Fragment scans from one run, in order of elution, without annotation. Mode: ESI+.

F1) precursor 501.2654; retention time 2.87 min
MZ:70.0644 | ab:9; MZ:136.0776 | ab:13; MZ:155.0847 | ab:16; MZ:183.1506 | ab:27; MZ:184.0729 | ab:22; MZ:213.0885 | ab:22; MZ:217.1326 | ab:13; MZ:229.0936 | ab:31; MZ:230.1145 | ab:100; MZ:231.1245 | ab:9; MZ:233.1265 | ab:18; MZ:252.1329 | ab:15; MZ:261.1217 | ab:11; MZ:329.1874 | ab:9; MZ:337.2220 | ab:36; MZ:338.2239 | ab:12; MZ:362.1690 | ab:9; MZ:408.1966 | ab:11

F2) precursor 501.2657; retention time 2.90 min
MZ:70.0678 | ab:12; MZ:136.0774 | ab:12; MZ:155.0830 | ab:37; MZ:183.1489 | ab:35; MZ:204.1432 | ab:16; MZ:213.0884 | ab:42; MZ:217.1336 | ab:20; MZ:229.1023 | ab:14; MZ:230.1129 | ab:100; MZ:233.1277 | ab:26; MZ:245.1293 | ab:27; MZ:252.1314 | ab:21; MZ:261.1268 | ab:37; MZ:269.1600 | ab:15; MZ:301.1930 | ab:12; MZ:337.2209 | ab:62; MZ:338.2312 | ab:13; MZ:365.2245 | ab:18

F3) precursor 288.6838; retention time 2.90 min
MZ:70.0647 | ab:16; MZ:81.0468 | ab:8; MZ:95.0598 | ab:16; MZ:107.0613 | ab:12; MZ:110.0735 | ab:94; MZ:111.0727 | ab:14; MZ:116.0733 | ab:14; MZ:146.0300 | ab:8; MZ:163.0791 | ab:8; MZ:178.1349 | ab:100; MZ:179.1346 | ab:17; MZ:189.1025 | ab:7; MZ:206.1289 | ab:17; MZ:221.1462 | ab:7; MZ:223.1540 | ab:91; MZ:224.1619 | ab:14; MZ:239.1468 | ab:7; MZ:251.1579 | ab:20

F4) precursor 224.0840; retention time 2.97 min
MZ:95.0532 | ab:4; MZ:130.0452 | ab:7; MZ:152.0472 | ab:13; MZ:153.0431 | ab:15; MZ:170.0536 | ab:6; MZ:171.0607 | ab:5; MZ:178.0458 | ab:6; MZ:179.0599 | ab:100; MZ:180.0639 | ab:19; MZ:181.0714 | ab:9; MZ:197.0693 | ab:14; MZ:206.0664 | ab:4; MZ:207.0585 | ab:54; MZ:208.0621 | ab:6; MZ:209.0463 | ab:5; MZ:216.0943 | ab:4

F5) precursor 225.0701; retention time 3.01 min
MZ:130.0380 | ab:6; MZ:151.0435 | ab:3; MZ:152.0494 | ab:18; MZ:153.0510 | ab:7; MZ:159.0746 | ab:5; MZ:170.0619 | ab:4; MZ:171.0525 | ab:7; MZ:179.0605 | ab:100; MZ:180.0630 | ab:16; MZ:181.0778 | ab:9; MZ:195.0822 | ab:4; MZ:206.0795 | ab:3; MZ:207.0554 | ab:75; MZ:208.0562 | ab:8

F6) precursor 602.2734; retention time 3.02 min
MZ:70.0631 | ab:14; MZ:116.0761 | ab:18; MZ:167.0807 | ab:24; MZ:187.0740 | ab:9; MZ:217.1341 | ab:100; MZ:218.1371 | ab:10; MZ:227.1091 | ab:9; MZ:245.1281 | ab:87; MZ:246.1297 | ab:16; MZ:263.1309 | ab:15; MZ:312.1420 | ab:14; MZ:340.1320 | ab:24; MZ:341.1322 | ab:8; MZ:345.6709 | ab:9; MZ:360.1853 | ab:25; MZ:459.2134 | ab:8; MZ:581.6570 | ab:11; MZ:594.6721 | ab:9

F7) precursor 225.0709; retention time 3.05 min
MZ:120.0482 | ab:5; MZ:128.0473 | ab:4; MZ:129.0517 | ab:4; MZ:130.0419 | ab:3; MZ:152.0499 | ab:9; MZ:153.0485 | ab:5; MZ:170.0604 | ab:8; MZ:178.0585 | ab:4; MZ:179.0589 | ab:100; MZ:180.0533 | ab:3; MZ:181.0754 | ab:12; MZ:196.0808 | ab:3; MZ:197.1008 | ab:3; MZ:199.0821 | ab:4; MZ:202.9406 | ab:4; MZ:207.0526 | ab:44; MZ:208.0596 | ab:12; MZ:225.0708 | ab:7

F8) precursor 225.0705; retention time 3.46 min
MZ:125.0385 | ab:1; MZ:128.0495 | ab:2; MZ:152.0499 | ab:9; MZ:153.0459 | ab:4; MZ:170.0607 | ab:3; MZ:171.0571 | ab:2; MZ:179.0610 | ab:100; MZ:180.0622 | ab:18; MZ:181.0674 | ab:1; MZ:197.0716 | ab:5; MZ:207.0560 | ab:35; MZ:208.0588 | ab:5; MZ:225.0669 | ab:5

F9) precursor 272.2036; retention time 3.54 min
MZ:159.0674 | ab:66; MZ:162.0552 | ab:9; MZ:167.0752 | ab:9; MZ:168.0821 | ab:7; MZ:169.0831 | ab:9; MZ:172.0759 | ab:17; MZ:173.0835 | ab:17; MZ:175.0564 | ab:7; MZ:183.0947 | ab:9; MZ:184.0708 | ab:28; MZ:185.0813 | ab:37; MZ:186.1106 | ab:6; MZ:188.0872 | ab:9; MZ:199.0913 | ab:9; MZ:214.1786 | ab:6; MZ:256.1657 | ab:6; MZ:270.1888 | ab:34; MZ:272.2015 | ab:100

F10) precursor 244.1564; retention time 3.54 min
MZ:96.0941 | ab:13; MZ:130.0602 | ab:11; MZ:135.0646 | ab:18; MZ:144.0459 | ab:14; MZ:146.0647 | ab:11; MZ:158.0577 | ab:30; MZ:159.0680 | ab:100; MZ:168.9920 | ab:12; MZ:172.0782 | ab:23; MZ:176.0713 | ab:12; MZ:183.0688 | ab:14; MZ:184.0767 | ab:27; MZ:186.0593 | ab:12; MZ:189.0675 | ab:12; MZ:193.0761 | ab:14; MZ:212.1128 | ab:16; MZ:213.1165 | ab:15; MZ:242.1587 | ab:14

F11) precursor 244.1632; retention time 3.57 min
MZ:98.0596 | ab:14; MZ:115.0253 | ab:9; MZ:131.0550 | ab:11; MZ:159.0658 | ab:100; MZ:160.0704 | ab:17; MZ:161.0588 | ab:11; MZ:174.1008 | ab:12; MZ:175.0647 | ab:26; MZ:184.0761 | ab:20; MZ:185.0802 | ab:23; MZ:186.0522 | ab:15; MZ:187.1008 | ab:10; MZ:200.0999 | ab:17; MZ:212.1243 | ab:11; MZ:213.1166 | ab:9; MZ:241.0431 | ab:10; MZ:242.1526 | ab:17

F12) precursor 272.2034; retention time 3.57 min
MZ:145.0881 | ab:5; MZ:157.0958 | ab:6; MZ:159.0709 | ab:26; MZ:168.0857 | ab:5; MZ:172.0735 | ab:23; MZ:173.0847 | ab:7; MZ:183.0689 | ab:4; MZ:184.0737 | ab:43; MZ:185.0878 | ab:17; MZ:186.0909 | ab:6; MZ:188.0786 | ab:6; MZ:252.0510 | ab:5; MZ:270.1860 | ab:47; MZ:272.2014 | ab:100

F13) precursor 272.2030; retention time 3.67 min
MZ:146.0644 | ab:3; MZ:158.0658 | ab:6; MZ:159.0698 | ab:29; MZ:160.0754 | ab:6; MZ:162.0548 | ab:10; MZ:169.0827 | ab:5; MZ:172.0745 | ab:13; MZ:173.0802 | ab:4; MZ:175.0603 | ab:12; MZ:184.0731 | ab:28; MZ:185.0813 | ab:15; MZ:186.0925 | ab:7; MZ:187.0917 | ab:4; MZ:188.0693 | ab:4; MZ:200.0994 | ab:5; MZ:201.1105 | ab:5; MZ:270.1878 | ab:21; MZ:272.2032 | ab:100

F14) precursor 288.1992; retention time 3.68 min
MZ:159.0629 | ab:22; MZ:160.0731 | ab:14; MZ:172.0763 | ab:13; MZ:175.0632 | ab:12; MZ:183.0738 | ab:8; MZ:184.0771 | ab:18; MZ:186.0494 | ab:21; MZ:188.0668 | ab:26; MZ:198.0891 | ab:25; MZ:200.1397 | ab:9; MZ:216.0946 | ab:11; MZ:226.1256 | ab:8; MZ:241.1414 | ab:9; MZ:270.1860 | ab:35; MZ:271.1897 | ab:13; MZ:272.1906 | ab:9; MZ:286.1843 | ab:53; MZ:288.1964 | ab:100

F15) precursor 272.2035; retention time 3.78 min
MZ:146.0614 | ab:4; MZ:158.0640 | ab:8; MZ:159.0698 | ab:65; MZ:160.0699 | ab:8; MZ:161.0831 | ab:5; MZ:168.0775 | ab:12; MZ:172.0774 | ab:59; MZ:173.0790 | ab:11; MZ:183.0690 | ab:6; MZ:184.0768 | ab:38; MZ:185.0825 | ab:11; MZ:186.0898 | ab:22; MZ:198.0946 | ab:17; MZ:199.0645 | ab:5; MZ:228.1389 | ab:4; MZ:256.7171 | ab:5; MZ:270.1825 | ab:42; MZ:272.2005 | ab:100

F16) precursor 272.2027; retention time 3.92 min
MZ:132.0958 | ab:4; MZ:159.0672 | ab:41; MZ:160.0737 | ab:8; MZ:168.0790 | ab:4; MZ:172.0758 | ab:26; MZ:173.0759 | ab:7; MZ:174.0919 | ab:4; MZ:175.0688 | ab:4; MZ:179.0378 | ab:4; MZ:184.0769 | ab:18; MZ:185.0839 | ab:14; MZ:186.0758 | ab:4; MZ:188.0694 | ab:9; MZ:189.0759 | ab:7; MZ:198.0939 | ab:5; MZ:199.1044 | ab:4; MZ:270.1848 | ab:50; MZ:272.2026 | ab:100

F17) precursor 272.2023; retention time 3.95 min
MZ:104.0556 | ab:3; MZ:144.0456 | ab:3; MZ:146.0544 | ab:2; MZ:156.0825 | ab:3; MZ:159.0707 | ab:35; MZ:160.0774 | ab:5; MZ:172.0743 | ab:20; MZ:173.0817 | ab:4; MZ:175.0657 | ab:6; MZ:184.0746 | ab:32; MZ:185.0829 | ab:26; MZ:186.0875 | ab:12; MZ:187.0917 | ab:3; MZ:198.0958 | ab:8; MZ:199.0999 | ab:2; MZ:200.1055 | ab:4; MZ:270.1815 | ab:29; MZ:272.1999 | ab:100

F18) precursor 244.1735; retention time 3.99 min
MZ:92.0636 | ab:1; MZ:120.0442 | ab:1; MZ:130.0692 | ab:2; MZ:131.0675 | ab:1; MZ:145.0607 | ab:1; MZ:146.0628 | ab:1; MZ:158.0608 | ab:3; MZ:159.0677 | ab:62; MZ:160.0733 | ab:10; MZ:161.0775 | ab:1; MZ:172.0756 | ab:17; MZ:173.0803 | ab:4; MZ:174.0876 | ab:1; MZ:184.0752 | ab:2; MZ:185.0842 | ab:1; MZ:186.0555 | ab:3; MZ:244.1701 | ab:100

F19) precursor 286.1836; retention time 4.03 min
MZ:128.0615 | ab:19; MZ:147.0654 | ab:28; MZ:154.0665 | ab:16; MZ:159.0652 | ab:100; MZ:160.0752 | ab:28; MZ:162.0547 | ab:34; MZ:168.0731 | ab:16; MZ:172.0710 | ab:47; MZ:173.0758 | ab:15; MZ:175.0640 | ab:96; MZ:176.0737 | ab:38; MZ:184.0700 | ab:44; MZ:186.0580 | ab:94; MZ:188.0744 | ab:47; MZ:198.0916 | ab:70; MZ:199.0942 | ab:16; MZ:200.0754 | ab:17; MZ:240.1328 | ab:18

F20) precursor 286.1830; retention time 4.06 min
MZ:156.0768 | ab:13; MZ:158.0604 | ab:8; MZ:159.0690 | ab:51; MZ:162.0561 | ab:13; MZ:172.0707 | ab:17; MZ:175.0622 | ab:43; MZ:176.0641 | ab:9; MZ:182.0948 | ab:11; MZ:183.0704 | ab:11; MZ:184.0765 | ab:26; MZ:185.0828 | ab:20; MZ:186.0575 | ab:30; MZ:188.0615 | ab:15; MZ:198.0883 | ab:39; MZ:199.0955 | ab:9; MZ:212.1029 | ab:23; MZ:240.1324 | ab:8; MZ:286.1793 | ab:100

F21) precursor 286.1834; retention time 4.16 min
MZ:144.0457 | ab:11; MZ:158.0618 | ab:21; MZ:159.0682 | ab:60; MZ:172.0749 | ab:17; MZ:173.0832 | ab:13; MZ:174.0543 | ab:8; MZ:175.0598 | ab:59; MZ:183.0680 | ab:13; MZ:184.0749 | ab:36; MZ:185.0810 | ab:19; MZ:188.0694 | ab:34; MZ:189.0760 | ab:9; MZ:198.0894 | ab:42; MZ:199.0965 | ab:11; MZ:200.1044 | ab:8; MZ:212.1068 | ab:16; MZ:270.1892 | ab:9; MZ:286.1796 | ab:100

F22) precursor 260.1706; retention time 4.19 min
MZ:104.0497 | ab:1; MZ:130.0647 | ab:1; MZ:133.0525 | ab:1; MZ:146.0607 | ab:6; MZ:147.0690 | ab:10; MZ:148.0709 | ab:1; MZ:162.0562 | ab:1; MZ:174.0542 | ab:1; MZ:175.0638 | ab:39; MZ:176.0670 | ab:7; MZ:186.0544 | ab:1; MZ:188.0717 | ab:8; MZ:189.0778 | ab:2; MZ:200.1051 | ab:1; MZ:260.1670 | ab:100

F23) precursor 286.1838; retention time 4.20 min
MZ:156.0814 | ab:6; MZ:158.0608 | ab:15; MZ:159.0680 | ab:42; MZ:160.0715 | ab:8; MZ:162.0562 | ab:26; MZ:172.0756 | ab:21; MZ:174.0559 | ab:8; MZ:175.0599 | ab:29; MZ:183.0658 | ab:21; MZ:184.0740 | ab:27; MZ:186.0609 | ab:13; MZ:188.0664 | ab:12; MZ:198.0918 | ab:36; MZ:199.1001 | ab:6; MZ:200.1001 | ab:6; MZ:212.1065 | ab:11; MZ:226.1209 | ab:7; MZ:286.1814 | ab:100

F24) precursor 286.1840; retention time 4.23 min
MZ:146.0594 | ab:24; MZ:158.0608 | ab:30; MZ:159.0679 | ab:100; MZ:160.0722 | ab:17; MZ:162.0536 | ab:22; MZ:172.0761 | ab:34; MZ:174.0536 | ab:20; MZ:175.0638 | ab:56; MZ:177.0747 | ab:10; MZ:183.0710 | ab:11; MZ:184.0745 | ab:76; MZ:186.0633 | ab:42; MZ:188.0719 | ab:21; MZ:198.0919 | ab:78; MZ:199.0937 | ab:18; MZ:200.1033 | ab:10; MZ:212.1110 | ab:12; MZ:240.1384 | ab:15

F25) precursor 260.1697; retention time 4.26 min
MZ:130.0633 | ab:1; MZ:133.0528 | ab:1; MZ:146.0600 | ab:6; MZ:147.0672 | ab:11; MZ:148.0724 | ab:1; MZ:159.0673 | ab:2; MZ:162.0517 | ab:1; MZ:172.0755 | ab:1; MZ:173.0798 | ab:1; MZ:174.0541 | ab:1; MZ:175.0636 | ab:39; MZ:176.0665 | ab:8; MZ:177.0665 | ab:1; MZ:186.0566 | ab:3; MZ:188.0707 | ab:11; MZ:189.0742 | ab:2; MZ:258.1816 | ab:5; MZ:260.1658 | ab:100

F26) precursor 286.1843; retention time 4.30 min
MZ:156.0845 | ab:14; MZ:158.0599 | ab:28; MZ:159.0689 | ab:81; MZ:160.0740 | ab:15; MZ:162.0515 | ab:37; MZ:172.0760 | ab:37; MZ:175.0617 | ab:59; MZ:176.0686 | ab:15; MZ:183.0678 | ab:35; MZ:184.0766 | ab:63; MZ:185.0802 | ab:23; MZ:186.0631 | ab:33; MZ:188.0713 | ab:26; MZ:198.0912 | ab:100; MZ:199.0962 | ab:23; MZ:202.0907 | ab:14; MZ:240.1378 | ab:14; MZ:284.2050 | ab:19

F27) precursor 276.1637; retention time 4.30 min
MZ:146.0600 | ab:8; MZ:147.0674 | ab:9; MZ:159.0668 | ab:19; MZ:160.0757 | ab:4; MZ:161.0824 | ab:4; MZ:162.0551 | ab:5; MZ:172.0746 | ab:6; MZ:173.0794 | ab:5; MZ:175.0627 | ab:100; MZ:176.0632 | ab:16; MZ:186.0886 | ab:5; MZ:188.0745 | ab:17; MZ:189.0785 | ab:6; MZ:202.0883 | ab:17; MZ:214.1175 | ab:4; MZ:273.2013 | ab:11; MZ:274.1816 | ab:84; MZ:276.1599 | ab:33

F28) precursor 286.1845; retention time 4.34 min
MZ:146.0601 | ab:17; MZ:158.0604 | ab:13; MZ:159.0662 | ab:87; MZ:160.0718 | ab:19; MZ:162.0555 | ab:30; MZ:172.0741 | ab:33; MZ:174.0540 | ab:13; MZ:175.0641 | ab:32; MZ:183.0666 | ab:27; MZ:184.0739 | ab:54; MZ:185.0819 | ab:15; MZ:186.0738 | ab:12; MZ:188.0710 | ab:15; MZ:198.0920 | ab:100; MZ:199.0966 | ab:17; MZ:226.1213 | ab:14; MZ:240.1397 | ab:11; MZ:284.2027 | ab:16

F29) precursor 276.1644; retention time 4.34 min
MZ:120.0410 | ab:3; MZ:146.0605 | ab:9; MZ:147.0667 | ab:12; MZ:159.0704 | ab:18; MZ:160.0699 | ab:10; MZ:161.0743 | ab:3; MZ:172.0758 | ab:8; MZ:174.0520 | ab:3; MZ:175.0632 | ab:70; MZ:176.0664 | ab:18; MZ:178.0544 | ab:4; MZ:186.0898 | ab:4; MZ:188.0682 | ab:19; MZ:189.0780 | ab:6; MZ:202.0836 | ab:13; MZ:242.1517 | ab:3; MZ:273.2046 | ab:21; MZ:274.1833 | ab:100

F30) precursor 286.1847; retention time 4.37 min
MZ:144.0477 | ab:10; MZ:146.0588 | ab:15; MZ:158.0607 | ab:21; MZ:159.0689 | ab:100; MZ:160.0707 | ab:14; MZ:162.0540 | ab:30; MZ:172.0753 | ab:39; MZ:175.0619 | ab:44; MZ:176.0697 | ab:11; MZ:183.0722 | ab:21; MZ:184.0758 | ab:56; MZ:185.0807 | ab:20; MZ:186.0826 | ab:38; MZ:188.0716 | ab:20; MZ:198.0907 | ab:58; MZ:199.0927 | ab:26; MZ:212.1068 | ab:11; MZ:284.1983 | ab:27

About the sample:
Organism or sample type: Pseudomonas aeruginosa
MS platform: microTOF LC
Genotype: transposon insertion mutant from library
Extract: ethyl acetate/methanol
Strain: PA14
Project: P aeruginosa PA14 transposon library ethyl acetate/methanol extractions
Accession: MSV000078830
